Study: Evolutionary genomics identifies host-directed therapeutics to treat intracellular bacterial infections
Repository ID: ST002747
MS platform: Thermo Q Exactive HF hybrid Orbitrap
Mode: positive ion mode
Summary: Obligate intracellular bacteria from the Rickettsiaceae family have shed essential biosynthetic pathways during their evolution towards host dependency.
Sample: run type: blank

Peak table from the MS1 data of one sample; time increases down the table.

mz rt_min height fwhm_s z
172.1331 2.79 8.7e4 6 -
182.1902 2.80 1.2e5 12 -
123.9643 2.81 9.0e4 22 -
446.9416 2.81 1.1e5 17 -
77.0390 2.82 3.0e5 11 -
214.0312 2.82 1.7e5 17 -
142.9589 2.82 1.6e5 8 -
332.0663 2.82 7.8e4 7 -
236.0735 2.82 7.6e4 44 -
274.2738 2.83 2.8e5 5 -
214.0668 2.83 1.2e5 2 -
196.2204 2.83 9.0e4 26 -
140.9957 2.84 5.0e5 12 -
214.1124 2.84 9.4e4 5 -
196.1838 2.85 1.0e5 8 -
197.1672 2.85 1.0e5 3 -
182.9988 2.85 8.8e4 4 -
105.0447 2.85 7.6e4 7 -
319.0738 2.87 8.0e4 19 -
130.1590 2.88 8.4e5 12 -
197.1674 2.88 9.7e4 2 -
214.0290 2.88 9.2e4 5 -
322.0724 2.88 1.8e5 10 -
326.0480 2.88 1.6e5 9 -
142.9611 2.89 1.9e5 17 -
105.9539 2.89 1.2e5 26 -
523.0301 2.89 9.4e4 12 -
110.0648 2.90 1.1e6 10 1
97.9687 2.90 1.0e6 52 -
338.3414 2.90 8.0e5 118 -
307.0033 2.90 1.3e5 15 -
280.0425 2.90 8.4e5 13 1
114.0662 2.90 2.6e5 67 -
325.0648 2.90 1.0e5 8 -
238.0531 2.90 1.0e5 10 -
89.0709 2.90 8.1e4 80 -
138.0913 2.91 3.4e5 13 -
197.1671 2.91 1.3e5 2 -
417.9419 2.91 1.2e5 36 -
277.0793 2.91 8.8e4 14 -
323.0693 2.92 2.3e5 10 -
180.1382 2.92 2.0e5 10 -
338.0011 2.92 1.3e5 11 -
325.0402 2.92 9.0e4 7 -
142.1338 2.93 8.1e5 6 -
554.0279 2.93 1.1e5 9 -
318.0162 2.93 1.1e5 11 -
230.2475 2.93 7.8e4 5 -
513.0012 2.93 7.6e4 11 -
564.0569 2.93 7.5e4 11 -
423.1053 2.94 6.6e5 9 1
236.0528 2.94 3.4e5 13 -
274.9927 2.94 1.1e5 11 -
661.1143 2.94 8.2e4 8 -
317.0219 2.94 7.6e4 7 -
298.0531 2.94 1.6e5 10 -
445.0873 2.94 1.5e5 8 -
408.7871 2.94 9.1e4 26 -
158.9722 2.94 7.7e4 19 -
285.0214 2.95 2.4e5 13 -
296.9747 2.95 7.8e4 12 -
214.0799 2.96 5.5e5 13 -
214.0737 2.96 2.1e5 16 -
214.0338 2.97 1.6e5 7 -
214.0670 2.97 9.3e4 7 -
120.0655 2.97 1.1e5 6 -
214.1125 2.97 9.6e4 5 -
321.0690 2.98 1.2e6 13 -
132.1018 2.98 6.1e5 36 -
316.0191 2.98 3.5e5 11 -
123.0965 2.98 1.7e5 3 -
196.1556 2.98 1.4e5 7 -
427.9731 2.98 1.2e5 14 -
137.9984 2.98 9.0e4 17 -
278.0473 2.98 7.9e4 8 -
114.0913 2.99 1.1e6 9 -
234.0970 2.99 8.8e5 193 -
146.1175 2.99 3.5e5 12 -
118.0862 2.99 3.1e5 92 -
415.9438 2.99 3.1e5 38 -
339.3450 2.99 1.8e5 15 -
182.9756 2.99 1.6e5 15 -
538.5380 2.99 9.2e4 19 -
212.1359 2.99 8.0e4 51 -
81.0447 2.99 7.7e4 23 -
214.1051 2.99 1.8e5 5 -
184.9889 2.99 1.3e5 4 -
494.8112 2.99 1.2e5 17 -
196.2198 2.99 9.9e4 20 -
448.9396 2.99 9.0e4 17 -
330.1697 2.99 7.7e4 19 -
99.0136 3.00 8.5e4 3 -
77.0390 3.01 2.9e5 10 -
103.1310 3.02 6.3e5 7 -
140.9958 3.02 4.5e5 31 -
196.1611 3.02 2.7e5 2 -
214.1472 3.02 1.6e5 15 -
182.9774 3.02 1.5e5 7 -
196.1547 3.03 1.1e5 2 -
246.2425 3.03 1.5e5 5 -
197.1677 3.03 1.1e5 8 -
277.8601 3.03 8.9e4 2 -
196.1865 3.04 8.4e4 4 -
310.2221 3.04 7.5e4 22 -
92.0369 3.05 2.2e5 60 -
157.1335 3.05 9.4e4 8 -
536.1650 3.05 9.6e4 3 -
98.0135 3.05 8.2e4 16 -
142.9619 3.06 2.0e5 11 -
202.1800 3.06 1.5e5 12 -
209.1534 3.06 8.1e4 10 -
214.0736 3.07 2.0e5 9 -
77.0390 3.08 2.5e5 5 -
178.0353 3.08 7.9e4 7 -
80.0495 3.08 1.3e6 3 -
72.0808 3.09 4.3e5 5 -
137.0651 3.09 9.9e4 18 -
111.0553 3.09 9.1e4 17 -
114.0913 3.11 1.1e6 7 -
197.1675 3.11 1.2e5 11 -
196.1182 3.11 9.8e4 14 -
196.1518 3.11 9.6e4 4 -
320.8842 3.12 2.0e5 17 -
217.9796 3.12 7.5e4 37 -
83.0603 3.15 1.3e6 5 -
84.0807 3.15 1.0e6 2 -
322.8831 3.15 8.4e4 9 -
88.0757 3.15 7.1e5 7 -
308.8575 3.15 1.9e5 19 -
91.0542 3.15 1.8e5 6 -
146.1538 3.16 3.6e5 10 -
196.1801 3.16 2.5e5 48 -
182.9946 3.16 1.6e5 28 -
196.1556 3.16 1.4e5 5 -
98.0964 3.16 8.3e4 9 -
310.8549 3.17 1.7e5 16 -
214.1502 3.17 9.9e4 3 -
214.0664 3.17 7.9e4 6 -
103.9555 3.17 2.1e5 19 -
77.0390 3.18 2.9e5 8 -
105.0444 3.18 8.0e4 3 -
99.0136 3.18 8.0e4 8 -
236.0733 3.19 7.7e4 32 -
214.0996 3.19 5.3e5 25 -
84.0808 3.20 9.1e5 4 -
152.9948 3.20 7.5e4 15 -
60.0445 3.21 1.1e6 12 -
182.9755 3.21 1.5e5 19 -
142.9614 3.22 1.5e5 2 -
170.1538 3.24 7.6e4 15 -
116.1069 3.24 5.4e5 16 -
97.0396 3.24 1.4e5 49 -
88.1121 3.25 6.8e5 17 -
96.0443 3.25 1.3e5 8 -
145.1335 3.25 1.3e5 10 -
113.1072 3.25 8.8e4 14 -
197.1671 3.26 1.2e5 3 -
200.2006 3.26 8.1e4 21 -
83.0603 3.27 1.1e6 2 -
135.1014 3.27 6.0e5 3 -
61.0398 3.28 1.3e6 19 -
77.0390 3.28 2.9e5 5 -
186.9298 3.28 8.9e4 14 -
72.0556 3.28 8.3e4 5 -
139.0500 3.28 2.1e5 3 -
214.0333 3.28 1.7e5 16 -
214.1118 3.28 8.2e4 6 -
98.5120 3.31 9.4e5 31 -
214.0799 3.31 4.9e5 22 -
215.0883 3.31 3.1e5 5 -
83.0603 3.31 1.1e6 2 -
101.1073 3.31 1.4e5 28 -
196.1182 3.31 9.6e4 25 -
118.0619 3.31 8.2e4 5 -
104.0644 3.32 7.6e5 3 -
156.1382 3.32 4.7e5 9 1
235.1003 3.32 1.0e5 20 -
196.2182 3.32 7.7e4 6 -
111.0202 3.33 4.0e5 37 -
197.1674 3.33 1.0e5 5 -
114.1277 3.33 4.1e5 15 -
210.1701 3.33 7.8e4 44 -
116.1070 3.34 7.5e5 9 -
142.9619 3.34 1.4e5 27 -
115.1229 3.34 7.6e4 13 -
84.0808 3.35 9.2e5 5 -
362.9506 3.35 2.3e5 10 -
187.1439 3.35 1.4e5 7 -
263.0261 3.35 1.4e5 8 -
352.9219 3.35 2.3e5 11 -
218.2114 3.35 1.2e5 6 -
423.2882 3.35 9.9e4 24 -
196.1202 3.35 9.0e4 10 -
75.0633 3.35 9.0e4 10 -
166.1226 3.36 9.1e4 8 -
175.0314 3.36 7.6e4 9 -
252.9972 3.37 2.7e5 10 -
196.1543 3.37 1.1e5 2 -
354.9201 3.37 8.9e4 11 -
143.0866 3.37 2.4e5 13 -
121.0909 3.37 2.4e5 8 -
196.1832 3.37 1.1e5 31 -
233.9528 3.37 1.0e5 10 -
126.0600 3.37 8.8e4 15 -
254.9944 3.37 8.1e4 7 -
219.0209 3.38 1.4e5 10 -
83.0604 3.39 1.2e6 7 -
114.0913 3.39 1.2e6 12 -
113.9637 3.39 9.6e5 6 -
84.0808 3.39 9.5e5 3 -
122.0963 3.39 4.1e5 2 -
297.0617 3.39 3.4e5 7 -
221.9994 3.39 3.4e5 10 -
211.9710 3.39 2.0e5 9 -
173.0310 3.39 1.3e5 11 -
243.9815 3.39 1.2e5 10 -
182.9939 3.39 1.2e5 8 -
260.0475 3.39 8.4e4 11 -
213.9679 3.39 7.6e4 8 -
122.0749 3.40 2.8e5 7 -
258.0471 3.40 2.4e5 9 -
386.9576 3.40 1.1e5 7 -
274.9792 3.40 1.0e5 11 -
182.9775 3.40 8.9e4 3 -
104.0644 3.40 1.2e6 5 -
217.0207 3.40 9.8e5 10 -
143.0728 3.41 1.3e5 7 -
319.0436 3.41 1.2e5 6 -
396.9865 3.41 9.4e4 8 -
342.8933 3.41 8.7e4 7 -
214.1011 3.42 4.7e5 29 -
100.0393 3.42 1.7e5 14 -
122.0963 3.42 4.0e5 3 -
214.0327 3.43 1.7e5 12 -
77.0390 3.44 2.9e5 7 -
121.0909 3.44 2.9e5 7 -
117.0658 3.44 1.3e5 21 -
103.0581 3.44 1.0e5 13 -
197.1675 3.46 9.9e4 6 -
183.9848 3.47 1.7e5 8 -
196.1555 3.47 1.4e5 4 -
83.0604 3.48 1.2e6 7 -
180.1381 3.48 1.1e5 8 -
104.0644 3.49 1.0e6 5 -
132.1019 3.49 6.0e5 18 -
143.0728 3.49 1.5e5 5 -
121.0396 3.49 9.8e4 9 -
146.1175 3.49 3.1e5 9 -
91.0542 3.49 1.6e5 24 -
182.9942 3.49 1.1e5 22 -
208.1540 3.51 1.7e5 24 -
214.0737 3.52 1.8e5 12 -
103.9556 3.53 1.8e5 55 -
214.1480 3.54 1.6e5 7 -
140.9958 3.55 3.3e5 10 -
174.1851 3.56 1.7e5 5 -
196.1611 3.57 2.6e5 15 -
116.0706 3.58 8.3e5 27 -
118.1225 3.58 6.8e5 2 -
214.0699 3.58 1.4e5 22 -
333.9151 3.58 8.0e4 19 -
61.0398 3.60 1.2e6 8 -
114.0913 3.60 1.1e6 4 -
88.1121 3.60 9.1e5 21 -
88.0757 3.60 7.1e5 57 1
72.0808 3.60 5.0e5 30 -
197.1675 3.60 1.2e5 12 -
310.8550 3.60 1.1e5 22 -
83.0604 3.60 1.2e6 3 -
308.8575 3.61 1.6e5 36 -
372.9414 3.62 1.0e5 18 -
131.9297 3.64 2.3e5 40 -
214.1451 3.64 1.6e5 8 -
364.9124 3.64 7.7e4 11 -
84.0808 3.65 8.8e5 3 -
214.1085 3.65 1.5e5 20 -
214.0702 3.66 1.6e5 3 -
196.1525 3.66 8.2e4 3 -
214.1010 3.67 5.1e5 18 -
229.0115 3.67 1.1e5 14 -
113.9636 3.67 7.1e5 2 -
119.0684 3.67 3.8e5 44 -
81.0528 3.67 1.2e5 118 -
196.2215 3.67 9.1e4 18 -
116.0706 3.68 9.0e5 9 -
247.0926 3.68 8.4e4 24 -
83.0603 3.69 1.3e6 5 -
114.0913 3.69 1.1e6 6 -
61.0398 3.70 1.2e6 6 -
214.0294 3.71 1.5e5 3 -
331.9147 3.72 2.9e5 23 -
187.1263 3.72 1.8e5 154 -
197.1676 3.72 1.3e5 14 -
182.9943 3.73 1.1e5 14 -
196.2182 3.73 7.8e4 5 -
98.0964 3.73 8.6e4 11 -
142.9588 3.73 8.4e4 8 -
113.9636 3.74 8.1e5 10 -
212.1360 3.74 8.2e4 9 -
116.0706 3.76 9.5e5 3 -
83.0603 3.77 1.1e6 2 -
139.0501 3.77 2.5e5 2 -
196.1192 3.77 9.7e4 11 -
214.0327 3.78 1.7e5 16 -
565.5662 3.78 1.9e5 59 -
142.9611 3.78 1.3e5 8 -
83.0603 3.79 1.2e6 7 -
114.0913 3.79 1.1e6 3 -
84.0808 3.79 1.0e6 6 -
182.9777 3.79 9.3e4 3 -
162.0760 3.80 7.9e5 213 -
156.1382 3.80 3.1e5 8 -
226.1801 3.80 1.6e5 51 -
172.0968 3.80 9.0e4 44 -
118.1168 3.80 8.8e4 3 -
196.1610 3.80 2.3e5 7 -
114.0913 3.82 1.1e6 3 -
214.1128 3.82 1.0e5 4 -
214.0699 3.82 1.8e5 3 -
86.0964 3.83 1.0e6 21 -
680.4796 3.83 1.9e5 31 1
183.9845 3.83 1.6e5 2 -
196.1548 3.83 1.1e5 10 -
124.0393 3.84 1.2e5 25 -
202.1799 3.84 8.5e4 16 -
196.2209 3.86 9.7e4 9 -
212.1644 3.87 8.3e4 12 -
111.0916 3.87 1.2e5 18 -
142.9618 3.87 1.2e5 5 -
196.1556 3.87 1.0e5 2 -
87.0998 3.87 7.9e4 16 -
77.0390 3.88 3.1e5 27 -
214.0737 3.88 2.0e5 16 -
214.1117 3.89 7.6e4 6 -
61.0398 3.89 1.1e6 4 -
204.0978 3.89 4.2e5 13 -
146.1538 3.89 2.2e5 10 -
172.1696 3.89 1.1e5 9 -
139.9983 3.89 7.6e4 4 -
114.0913 3.90 1.1e6 6 -
84.0808 3.90 8.8e5 2 -
214.1480 3.91 1.7e5 8 -
196.1556 3.94 9.8e4 3 -
183.9829 3.94 9.2e4 3 -
83.0603 3.94 1.3e6 4 -
72.0808 3.94 5.7e5 55 -
196.1173 3.94 9.4e4 7 -
61.0398 3.95 1.2e6 5 -
255.0060 3.95 1.0e5 24 -
153.0909 3.95 8.3e4 5 -
114.0913 3.96 1.1e6 2 -
186.1850 3.96 1.2e5 9 -
197.1673 3.97 1.2e5 6 -
257.0187 3.98 1.5e5 19 -
60.0445 3.98 1.1e6 19 -
432.2376 3.98 1.2e5 8 -
215.9923 3.98 1.2e5 13 -
196.2189 3.98 9.4e4 17 -
182.9944 3.98 9.1e4 12 -
125.1073 3.99 1.9e5 48 -
159.0763 3.99 1.5e5 10 -
213.1598 4.00 7.9e4 23 -
83.0604 4.00 1.2e6 5 -
84.0808 4.00 9.2e5 8 -
214.1469 4.02 1.5e5 5 -
537.5350 4.03 2.6e5 123 -
196.1832 4.03 1.1e5 2 -
232.2099 4.03 8.6e4 7 -
110.0200 4.03 1.1e6 13 -
197.1671 4.04 1.0e5 8 -
214.1016 4.05 5.6e5 20 -
214.0799 4.05 4.7e5 29 -
77.0390 4.05 3.6e5 29 -
214.0667 4.05 1.2e5 10 -
114.0913 4.07 1.1e6 5 -
84.0808 4.07 1.0e6 11 -
61.0398 4.11 1.2e6 8 -
196.1554 4.11 1.2e5 6 -
83.0604 4.12 1.2e6 6 -
228.1958 4.12 4.0e5 93 -
196.1610 4.12 3.0e5 20 -
114.0914 4.13 1.1e6 5 -
206.1020 4.13 2.0e5 23 -
197.1675 4.13 1.1e5 8 -
60.0446 4.14 1.0e6 3 -
107.0702 4.14 1.8e5 10 -
249.1849 4.14 9.0e4 8 -
196.1554 4.16 1.1e5 2 -
130.1226 4.16 1.8e5 28 -
196.2202 4.16 8.2e4 17 -
116.0706 4.17 9.3e5 8 -
196.1546 4.18 1.1e5 3 -
214.1010 4.19 4.8e5 5 -
196.1801 4.19 2.5e5 50 -
214.1471 4.21 1.7e5 8 -
183.9848 4.21 1.1e5 5 -
83.0604 4.22 1.3e6 5 -
114.0913 4.22 1.1e6 6 -
88.0757 4.22 7.2e5 12 1
244.1906 4.22 1.5e5 30 -
